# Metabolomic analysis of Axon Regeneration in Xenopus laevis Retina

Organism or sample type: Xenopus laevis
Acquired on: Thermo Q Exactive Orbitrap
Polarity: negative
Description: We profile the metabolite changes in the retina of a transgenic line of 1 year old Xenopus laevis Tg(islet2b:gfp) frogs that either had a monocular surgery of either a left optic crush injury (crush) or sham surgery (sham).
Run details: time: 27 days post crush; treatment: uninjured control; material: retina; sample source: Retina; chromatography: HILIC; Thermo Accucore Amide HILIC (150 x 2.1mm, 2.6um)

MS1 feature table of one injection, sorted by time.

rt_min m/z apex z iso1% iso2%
3.24 157.862 1.5e4 - - -
3.24 222.830 1.4e4 - - -
3.24 210.824 1.4e4 - - -
3.24 118.930 1.3e4 - - -
3.24 126.880 1.3e4 - - -
3.24 224.827 1.3e4 - - -
3.24 179.841 1.2e4 - - -
3.24 159.994 1.2e4 - - -
3.24 157.967 1.1e4 - - -
3.24 158.870 9.9e3 - - -
3.24 238.858 9.1e3 - - -
3.24 208.826 8.5e3 - - -
3.24 245.793 8.2e3 - - -
3.24 296.982 8.2e3 - - -
3.24 75.007 7.9e3 - - -
3.24 254.012 7.9e3 - - -
3.24 217.865 7.0e3 - - -
3.24 211.059 6.8e3 - - -
3.24 87.717 6.4e3 - - -
3.24 504.711 5.5e3 - - -
3.24 124.954 5.2e3 - - -
3.24 98.948 4.6e3 - - -
3.24 512.295 4.1e3 - - -
3.24 243.796 3.7e3 - - -
3.27 68.994 5.5e4 - - -
3.27 168.989 4.8e4 - - -
3.27 227.794 4.5e4 - - -
3.27 142.896 4.3e4 - - -
3.27 178.977 4.0e4 - - -
3.27 125.898 3.8e4 - - -
3.27 177.865 2.8e4 - - -
3.27 258.985 2.6e4 - - -
3.27 246.805 1.9e4 - - -
3.27 259.001 1.8e4 - - -
3.27 262.976 1.8e4 - - -
3.27 127.896 1.7e4 - - -
3.27 114.989 1.7e4 - - -
3.27 144.894 1.7e4 - - -
3.27 208.987 1.4e4 - - -
3.27 144.893 1.3e4 - - -
3.27 187.894 1.2e4 - - -
3.27 139.896 1.0e4 - - -
3.27 438.243 8.8e3 - - -
3.27 224.077 8.1e3 - - -
3.27 248.802 7.6e3 - - -
3.27 181.860 6.8e3 - - -
3.27 210.884 6.5e3 - - -
3.27 226.978 6.2e3 - - -
3.27 310.733 5.6e3 - - -
3.27 100.903 5.5e3 - - -
3.27 265.750 5.2e3 - - -
3.27 171.831 5.2e3 - - -
3.27 195.991 5.1e3 - - -
3.27 267.748 4.3e3 - - -
3.27 218.986 3.9e3 - - -
3.29 294.982 2.4e4 - - -
3.29 312.731 1.2e4 - - -
3.29 87.713 1.1e4 - - -
3.29 180.989 9.6e3 - - -
3.29 180.813 8.8e3 - - -
3.29 314.729 7.8e3 - - -
3.29 441.426 6.7e3 - - -
3.29 209.004 6.7e3 - - -
3.29 197.922 6.7e3 - - -
3.29 229.791 6.3e3 - - -
3.29 346.187 6.2e3 - - -
3.29 419.084 6.2e3 - - -
3.29 108.934 6.1e3 - - -
3.29 231.829 4.4e3 - - -
3.29 117.019 3.3e3 - - -
3.34 257.819 5.7e4 - - -
3.34 163.839 1.9e4 - - -
3.34 112.982 1.7e4 - - -
3.34 174.088 7.2e3 - - -
3.34 87.718 3.3e3 - - -
3.36 255.822 5.2e4 - - -
3.36 441.681 4.8e4 - - -
3.36 180.972 3.4e4 - - -
3.36 135.970 2.9e4 - - -
3.36 186.001 2.9e4 - - -
3.36 107.993 2.8e4 - - -
3.36 443.678 2.6e4 - - -
3.36 189.931 2.5e4 - - -
3.36 191.855 2.0e4 - - -
3.36 105.018 2.0e4 - - -
3.36 224.803 1.9e4 - - -
3.36 248.960 1.9e4 - - -
3.36 382.163 1.6e4 - - -
3.36 195.806 1.4e4 - - -
3.36 231.931 1.2e4 - - -
3.36 104.953 8.7e3 - - -
3.36 87.715 8.5e3 - - -
3.36 87.714 8.2e3 - - -
3.36 87.713 7.5e3 - - -
3.36 264.136 7.2e3 - - -
3.36 452.680 6.8e3 - - -
3.36 789.426 6.8e3 - - -
3.36 433.236 5.8e3 - - -
3.36 302.028 5.5e3 - - -
3.36 197.889 5.3e3 - - -
3.36 150.941 5.1e3 - - -
3.36 405.205 4.9e3 - - -
3.36 118.991 4.8e3 - - -
3.36 300.093 4.6e3 - - -
3.36 200.871 4.5e3 - - -
3.36 245.752 4.3e3 - - -
3.36 345.983 3.6e3 - - -
3.36 409.192 3.2e3 - - -
3.38 171.831 4.3e3 - - -
3.41 209.061 8.7e3 - - -
3.41 163.907 3.6e3 - - -
3.43 441.681 5.7e4 - - -
3.43 137.008 5.3e4 - - -
3.43 439.684 4.9e4 - - -
3.43 209.833 4.5e4 - - -
3.43 170.870 4.4e4 - - -
3.43 248.960 4.4e4 - - -
3.43 159.869 3.9e4 - - -
3.43 139.001 3.7e4 - - -
3.43 219.855 3.5e4 - - -
3.43 105.018 3.5e4 - - -
3.43 166.832 3.3e4 - - -
3.43 221.852 3.0e4 - - -
3.43 172.867 2.9e4 - - -
3.43 135.970 2.9e4 - - -
3.43 129.975 2.4e4 - - -
3.43 102.956 2.4e4 - - -
3.43 259.816 2.4e4 - - -
3.43 316.948 2.2e4 - - -
3.43 197.812 1.8e4 - - -
3.43 196.946 1.5e4 - - -
3.43 264.934 1.3e4 - - -
3.43 159.844 1.3e4 - - -
3.43 118.930 1.0e4 - - -
3.43 161.849 1.0e4 - - -
3.43 471.710 1.0e4 - - -
3.43 146.965 9.4e3 - - -
3.43 215.868 8.2e3 - - -
3.43 204.944 8.2e3 - - -
3.43 159.859 8.0e3 - - -
3.43 188.861 6.5e3 - - -
3.43 267.953 6.1e3 - - -
3.43 498.280 5.9e3 - - -
3.43 100.904 5.7e3 - - -
3.43 163.846 5.6e3 - - -
3.43 145.941 5.5e3 - - -
3.43 335.998 5.3e3 - - -
3.43 201.821 5.1e3 - - -
3.43 220.100 5.1e3 - - -
3.43 287.151 4.5e3 - - -
3.43 213.802 4.5e3 - - -
3.43 216.877 3.9e3 - - -
3.43 261.144 3.8e3 - - -
3.43 301.100 3.4e3 - - -
3.43 222.804 3.4e3 - - -
3.43 223.083 3.2e3 - - -
3.43 234.761 3.1e3 - - -
3.48 112.982 1.4e4 - - -
3.48 258.054 3.0e3 - - -
3.48 280.983 2.9e3 - - -
3.50 68.994 4.2e4 - - -
3.50 194.988 3.5e4 - - -
3.50 142.896 2.7e4 - - -
3.50 224.803 1.3e4 - - -
3.50 179.862 1.2e4 - - -
3.50 141.894 3.5e3 - - -
3.50 309.067 3.4e3 - - -
3.50 231.984 2.9e3 - - -
3.50 237.099 2.5e3 - - -
3.50 121.912 2.4e3 - - -
3.52 172.084 2.3e4 - - -
3.52 160.867 5.1e3 - - -
3.52 233.827 3.0e3 - - -
3.52 166.004 2.4e3 - - -
3.59 186.103 3.5e4 - - -
3.59 178.880 1.3e4 - - -
3.59 112.982 9.5e3 - - -
3.61 105.018 2.3e4 - - -
3.61 102.956 1.3e4 - - -
3.66 144.991 3.6e4 - - -
3.66 159.869 3.1e4 - - -
3.66 224.803 1.5e4 - - -
3.66 171.831 4.4e3 - - -
3.66 231.818 3.3e3 - - -
3.66 309.102 2.6e3 - - -
3.68 128.959 5.7e4 - - -
3.68 186.103 5.1e4 - - -
3.68 107.993 4.8e4 - - -
3.68 209.833 4.1e4 - - -
3.68 166.832 2.9e4 - - -
3.68 135.970 2.5e4 - - -
3.68 186.001 2.5e4 - - -
3.68 139.001 2.3e4 - - -
3.68 118.013 1.5e4 - - -
3.68 195.815 1.5e4 - - -
3.68 231.932 1.2e4 - - -
3.68 118.930 1.1e4 - - -
3.68 130.956 1.0e4 - - -
3.68 88.003 9.1e3 - - -
3.68 258.916 7.8e3 - - -
